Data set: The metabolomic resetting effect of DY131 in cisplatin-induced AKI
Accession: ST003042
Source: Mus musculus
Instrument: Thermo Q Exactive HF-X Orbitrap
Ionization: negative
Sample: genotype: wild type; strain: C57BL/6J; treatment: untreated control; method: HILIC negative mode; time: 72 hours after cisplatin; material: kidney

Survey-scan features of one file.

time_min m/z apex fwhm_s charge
0.95 339.200 5.3e4 12 -
0.95 228.990 5.2e4 20 -
0.95 301.942 4.4e4 5 -
0.95 299.944 3.0e4 4 -
0.97 792.579 2.4e5 17 -
0.97 482.120 8.9e4 9 -
0.97 206.154 4.9e4 9 -
1.00 154.036 1.6e5 9 -
1.00 807.517 1.3e5 6 -
1.00 236.105 1.2e5 5 -
1.00 755.486 1.2e5 9 -
1.00 736.493 1.2e5 6 -
1.00 269.212 8.7e4 5 -
1.00 221.154 8.0e4 5 -
1.00 194.012 7.1e4 5 -
1.00 191.019 4.8e4 10 -
1.01 740.521 2.1e5 7 -
1.01 761.530 2.0e5 6 -
1.01 295.227 1.9e5 5 -
1.01 164.034 1.8e5 7 -
1.01 163.039 1.4e5 7 -
1.01 222.080 1.3e5 5 -
1.03 874.596 1.9e5 29 -
1.03 271.227 1.3e5 7 -
1.03 354.247 7.8e4 5 -
1.03 167.979 6.2e4 7 -
1.03 267.196 6.1e4 4 -
1.03 150.022 5.6e4 7 -
1.03 229.944 5.4e4 7 -
1.03 714.508 5.2e4 13 -
1.04 239.165 1.0e5 8 -
1.04 719.486 9.1e4 4 -
1.04 248.079 7.4e4 10 -
1.04 127.002 6.4e4 6 -
1.04 254.049 6.3e4 10 -
1.04 228.033 5.7e4 7 -
1.04 485.001 5.5e4 7 -
1.04 201.024 5.3e4 10 -
1.06 848.581 1.5e5 17 -
1.06 277.122 1.2e5 4 -
1.06 185.117 1.2e5 8 -
1.06 220.046 1.0e5 6 -
1.06 826.595 8.3e4 16 -
1.07 888.577 1.6e5 13 1
1.07 875.599 1.0e5 32 -
1.07 836.581 9.2e4 9 -
1.07 165.091 8.4e4 13 -
1.07 144.044 6.0e4 5 -
1.07 183.102 4.5e4 15 -
1.09 824.579 8.1e4 28 -
1.09 233.154 4.2e4 6 -
1.10 822.565 8.8e4 45 -
1.10 156.000 7.5e4 18 -
1.12 112.050 2.1e5 21 -
1.12 224.911 1.2e5 20 -
1.12 895.622 4.9e4 12 -
1.12 837.584 4.2e4 5 -
1.13 163.060 1.2e5 4 -
1.15 838.558 7.8e4 13 -
1.15 107.043 3.6e4 6 -
1.16 221.081 8.8e4 12 -
1.16 159.065 7.7e4 8 -
1.16 823.567 7.1e4 15 -
1.16 72.008 3.9e4 14 -
1.18 206.049 5.1e4 9 -
1.18 249.153 3.3e4 11 -
1.19 156.990 1.1e5 17 -
1.19 127.002 6.1e4 10 -
1.19 182.012 5.3e4 5 -
1.21 208.064 1.4e5 13 -
1.21 299.258 1.3e5 17 -
1.21 174.016 9.0e4 5 -
1.21 878.625 5.1e4 11 -
1.21 827.598 4.9e4 15 -
1.21 839.562 4.4e4 13 -
1.21 186.076 3.2e4 11 -
1.22 161.008 2.3e5 11 -
1.22 71.013 9.7e4 14 -
1.22 202.050 6.3e4 10 -
1.22 247.003 4.4e4 5 -
1.22 253.217 4.2e4 9 -
1.24 93.008 6.3e4 15 -
1.24 451.089 5.1e4 8 -
1.24 191.019 3.9e4 8 -
1.24 531.272 3.8e4 9 -
1.24 132.995 3.4e4 5 -
1.25 194.989 9.6e4 12 -
1.25 206.154 5.3e4 11 -
1.25 94.029 4.3e4 14 -
1.28 211.071 2.2e5 6 -
1.28 287.007 1.2e5 6 -
1.28 103.980 4.9e4 10 -
1.30 310.967 1.6e5 8 -
1.30 843.594 1.3e5 17 -
1.30 482.987 7.3e4 5 -
1.30 160.039 5.6e4 11 -
1.31 308.970 1.7e5 8 -
1.31 344.946 1.2e5 10 -
1.31 374.982 1.1e5 7 -
1.34 110.698 1.9e5 7 -
1.34 179.996 1.0e5 37 -
1.34 257.077 5.4e4 7 -
1.36 346.944 1.7e5 8 -
1.36 424.991 1.6e5 4 -
1.36 289.068 7.8e4 7 -
1.36 227.014 3.7e4 17 -
1.37 96.959 9.7e4 9 -
1.39 109.941 8.0e4 19 -
1.43 72.008 3.7e4 7 -
1.45 845.609 1.0e5 7 -
1.46 166.050 2.0e5 12 -
1.46 869.609 1.8e5 31 1
1.46 190.053 9.1e4 13 -
1.46 153.066 5.7e4 16 -
1.46 130.930 3.6e4 11 -
1.48 86.024 1.2e5 66 -
1.48 179.055 1.2e5 30 -
1.48 211.047 4.4e4 12 -
1.48 206.154 3.7e4 7 -
1.49 792.581 1.2e5 8 -
1.49 451.089 4.4e4 9 -
1.51 894.618 8.2e4 37 -
1.51 92.024 6.3e4 14 -
1.51 183.004 3.3e4 7 -
1.52 823.566 6.2e4 29 -
1.52 878.624 4.1e4 7 -
1.55 556.275 2.0e5 48 -
1.55 168.040 3.3e4 9 -
1.57 128.034 2.1e5 14 -
1.57 178.050 2.0e5 25 -
1.57 136.942 1.6e5 109 -
1.57 138.969 1.3e5 88 -
1.57 293.175 1.1e5 16 -
1.57 407.064 6.8e4 6 -
1.57 107.035 5.9e4 7 -
1.58 152.985 8.4e4 6 -
1.58 277.059 6.7e4 6 -
1.58 183.102 4.3e4 13 -
1.60 213.016 1.1e5 9 -
1.60 126.030 1.0e5 68 -
1.60 100.003 7.3e4 36 -
1.60 836.580 5.1e4 22 -
1.60 236.105 4.9e4 11 -
1.60 208.008 4.7e4 8 -
1.60 186.076 3.6e4 16 -
1.61 281.248 2.2e5 8 -
1.61 175.024 2.0e5 15 -
1.61 309.170 1.8e5 22 -
1.61 256.235 1.4e5 10 -
1.61 303.232 1.0e5 7 -
1.61 154.036 1.0e5 18 -
1.61 116.034 8.7e4 92 -
1.61 351.057 8.6e4 7 -
1.61 221.030 7.6e4 24 -
1.61 531.271 7.0e4 20 -
1.61 162.019 6.9e4 8 -
1.61 508.276 5.4e4 30 -
1.61 221.154 4.7e4 9 -
1.63 736.493 2.3e5 9 -
1.63 131.994 1.8e5 44 -
1.63 327.181 1.3e5 10 -
1.63 121.991 1.2e5 54 -
1.63 251.016 8.1e4 8 -
1.63 720.497 6.1e4 4 -
1.63 199.060 5.7e4 11 -
1.63 185.154 5.7e4 7 -
1.63 219.014 5.4e4 9 -
1.63 165.055 4.8e4 5 -
1.63 215.013 4.2e4 34 -
1.64 509.289 1.3e5 22 1
1.64 188.071 8.4e4 6 -
1.64 227.201 7.3e4 13 -
1.64 715.512 5.8e4 7 -
1.64 187.133 5.5e4 6 -
1.64 209.045 4.9e4 11 -
1.64 409.272 3.2e4 11 -
1.64 476.278 2.8e4 11 -
1.66 244.137 2.1e5 23 1
1.66 191.019 1.2e5 43 -
1.66 144.029 9.5e4 44 -
1.66 127.014 7.3e4 28 -
1.66 838.559 7.2e4 11 -
1.66 339.199 4.9e4 14 -
1.67 908.564 5.6e4 4 -
1.67 160.024 3.9e4 15 -
1.69 507.271 1.4e5 41 -
1.69 172.105 5.0e4 15 -
1.71 96.959 7.6e4 20 -
1.71 281.051 6.1e4 10 -
1.71 130.022 5.7e4 13 -
1.71 250.144 4.0e4 19 -
1.71 294.046 3.2e4 5 -
1.72 84.008 5.7e4 44 -
1.72 909.568 2.8e4 7 -
1.74 329.030 9.7e4 14 -
1.74 91.029 3.0e4 12 -
1.77 257.175 2.2e5 5 -
1.77 112.050 1.9e5 35 -
1.77 169.086 2.8e4 5 -
1.77 272.060 2.7e4 8 -
1.78 826.594 7.2e4 34 -
1.78 219.175 2.7e4 13 -
1.78 239.999 2.6e4 7 -
1.78 170.008 2.5e4 8 -
1.80 188.019 3.2e4 12 -
1.80 223.028 2.8e4 7 -
1.80 233.154 2.4e4 8 -
1.83 166.993 1.4e5 116 -
1.83 331.078 4.8e4 5 -
1.84 284.161 1.9e4 7 -
1.86 160.039 3.9e4 10 -
1.86 153.066 2.9e4 16 -
1.86 183.004 2.8e4 11 -
1.86 253.217 2.7e4 21 -
1.86 241.217 2.4e4 8 -
1.87 94.029 7.9e4 22 -
1.87 750.541 7.3e4 15 -
1.87 170.996 6.7e4 6 -
1.87 263.043 5.4e4 6 -
1.87 290.063 4.7e4 8 -
1.89 96.008 1.3e5 62 -
1.89 184.060 1.1e5 8 -
1.89 838.559 6.7e4 18 -
1.89 820.599 5.5e4 11 -
1.89 185.081 2.8e4 8 -
1.90 760.493 6.5e4 10 -
1.90 279.101 3.6e4 15 -
1.92 187.036 9.8e4 9 -
1.95 127.014 6.8e4 25 -
1.95 213.112 5.7e4 19 -
1.96 165.055 1.2e5 16 -
1.96 228.990 3.6e4 47 -
1.96 194.012 2.9e4 12 -
1.98 225.149 8.2e4 60 -
1.98 93.008 7.7e4 27 -
1.98 133.049 7.4e4 20 -
1.98 156.000 6.4e4 25 -
1.98 103.980 4.7e4 11 -
1.98 221.154 2.7e4 8 -
1.98 197.031 2.6e4 6 -
1.99 843.594 1.9e5 47 -
1.99 97.040 7.2e4 14 -
1.99 169.061 2.7e4 17 -
1.99 249.153 2.1e4 5 -
2.01 268.130 3.2e4 16 -
2.02 180.033 2.2e5 11 -
2.02 195.086 5.9e4 9 -
2.02 822.565 5.5e4 8 -
2.02 174.011 3.3e4 24 -
2.02 267.090 2.1e4 9 -
2.04 179.034 9.6e4 9 -
2.04 241.012 7.8e4 13 -
2.04 149.968 7.4e4 25 -
2.04 836.582 3.8e4 8 -
2.07 122.032 9.2e4 8 -
2.10 230.121 5.1e4 17 -
2.10 326.187 3.9e4 18 -
2.11 157.122 1.6e5 76 -
2.11 142.050 5.7e4 17 -
2.11 294.207 3.8e4 19 -
2.11 240.019 3.5e4 9 -
2.13 208.027 1.3e5 10 -
2.13 226.012 1.3e5 37 -
2.14 768.545 1.3e5 23 -
2.14 124.006 6.7e4 10 -
2.14 208.984 4.3e4 14 -
2.14 127.002 4.2e4 7 -
2.14 265.075 4.0e4 21 -
2.14 103.980 3.9e4 9 -
2.16 845.610 1.6e5 49 -
2.16 760.493 5.4e4 7 -
2.16 158.060 4.0e4 42 -
2.16 219.175 2.9e4 5 -
2.18 250.144 4.4e4 16 -
2.18 162.041 3.8e4 24 -
2.21 215.041 1.5e5 10 -
2.21 173.117 9.4e4 11 -
2.22 93.972 1.7e5 15 -
2.22 80.964 1.5e5 14 -
2.22 135.044 1.1e5 56 -
2.22 109.941 7.4e4 41 -
2.22 261.025 4.8e4 16 -
2.22 192.052 3.5e4 11 -
2.24 278.051 1.8e5 14 -
2.24 170.081 5.4e4 23 -
2.24 160.039 4.0e4 7 -
2.24 227.201 2.8e4 24 -
2.25 249.062 6.9e4 9 -
2.27 204.069 1.6e5 22 -
2.27 130.013 9.5e4 44 -
2.28 275.051 7.5e4 32 -
2.28 279.035 6.8e4 18 -
2.28 293.051 5.8e4 13 -
2.28 169.011 5.1e4 13 -
2.28 228.009 4.7e4 25 -
2.28 254.176 3.4e4 10 -
2.31 265.056 1.2e5 15 -
2.31 209.045 3.5e4 6 -
2.33 191.978 4.8e4 15 -
2.34 787.510 3.3e4 6 -
2.36 794.581 1.2e5 24 -
2.36 472.853 3.2e4 13 -
2.36 234.975 3.1e4 14 -
2.36 326.187 2.9e4 5 -
2.37 742.538 1.5e5 31 1
2.37 715.512 7.8e4 25 -
2.37 324.077 7.3e4 35 -
2.37 156.000 6.3e4 15 -
2.37 718.537 4.8e4 19 -
2.39 790.560 9.5e4 11 1
2.39 605.405 7.9e4 11 -
2.39 103.980 4.8e4 22 -
2.40 253.031 6.7e4 28 -
2.40 123.978 5.4e4 9 -
2.40 187.097 4.9e4 25 -
2.40 127.002 4.8e4 7 -
2.42 118.040 5.7e4 17 -
2.42 251.115 4.2e4 8 -
2.43 714.506 1.3e5 33 -
2.43 210.043 3.7e4 6 -
2.43 153.066 2.9e4 5 -
2.43 468.858 2.8e4 7 -
2.45 283.084 7.8e4 36 -
2.45 470.855 3.6e4 10 -
2.46 156.990 1.3e5 53 -
2.48 182.012 1.3e5 8 -
2.48 139.937 7.7e4 5 -
2.48 207.050 5.7e4 10 -
2.48 213.016 4.9e4 20 -
2.48 160.024 3.9e4 34 -
2.48 215.013 3.2e4 16 -
2.48 778.597 2.7e4 5 -
2.49 156.065 5.3e4 7 -
2.49 716.522 4.3e4 29 -
2.49 203.022 3.2e4 7 -
2.51 331.103 8.4e4 10 -
2.51 228.991 4.4e4 10 -
2.52 254.015 7.4e4 13 -
2.52 276.036 6.1e4 13 -
2.52 262.056 3.1e4 19 -
2.54 257.077 1.8e5 7 -
2.54 169.016 4.9e4 7 -
2.54 391.125 4.8e4 5 -
2.55 267.108 2.2e5 7 -
2.55 84.008 1.7e5 46 -
2.55 202.071 1.5e5 4 -
2.55 161.044 1.2e5 31 -
2.55 226.996 9.8e4 17 -
2.55 124.015 8.8e4 5 -
2.55 239.077 4.1e4 15 -
2.55 241.072 3.3e4 12 -
2.57 251.078 1.1e5 7 -
2.57 248.079 7.9e4 13 -
2.57 755.487 5.5e4 5 -
2.57 72.008 4.2e4 11 -
2.58 189.052 1.6e5 5 -
2.58 723.979 5.4e4 9 -
2.58 258.025 3.4e4 21 -
2.60 71.013 2.1e5 10 -
2.60 202.090 1.4e5 5 -
2.60 192.050 8.6e4 8 -
2.60 312.171 8.1e4 84 -
2.60 156.000 7.0e4 7 -
2.60 212.040 4.7e4 5 -
2.60 123.901 4.7e4 11 -
2.60 218.067 4.4e4 7 -
2.60 221.154 3.7e4 17 -
2.61 765.504 1.5e5 14 -
2.61 135.065 1.3e5 5 -
2.61 234.061 1.2e5 11 -
2.61 299.098 9.2e4 5 -
2.61 250.144 9.0e4 19 -
2.61 172.024 7.0e4 21 -
2.61 81.952 4.1e4 4 -
2.61 265.074 3.7e4 11 -
2.63 783.517 2.0e5 14 1
2.63 323.088 1.5e5 14 -
2.63 238.144 1.1e5 9 -
2.63 143.107 9.2e4 12 -
2.63 922.593 8.1e4 5 -
2.63 437.074 7.7e4 18 -
2.63 91.029 4.9e4 9 -
2.64 557.289 2.2e5 10 -
2.64 142.050 7.9e4 5 -
2.64 499.246 4.2e4 27 -
2.66 169.007 8.7e4 8 -
2.66 240.160 7.3e4 9 -
2.66 936.574 6.2e4 4 -
2.66 252.160 5.8e4 14 -
2.66 236.105 5.5e4 24 -
2.67 872.582 2.3e5 5 -
2.67 112.050 2.1e5 15 -
2.67 912.576 1.8e5 5 1
2.67 228.160 9.9e4 11 -
2.67 139.937 7.6e4 13 -
2.69 226.144 1.4e5 18 -
2.69 165.054 9.1e4 5 -
2.69 103.039 7.3e4 8 -
2.69 271.075 6.8e4 11 -
2.69 178.050 5.9e4 12 -
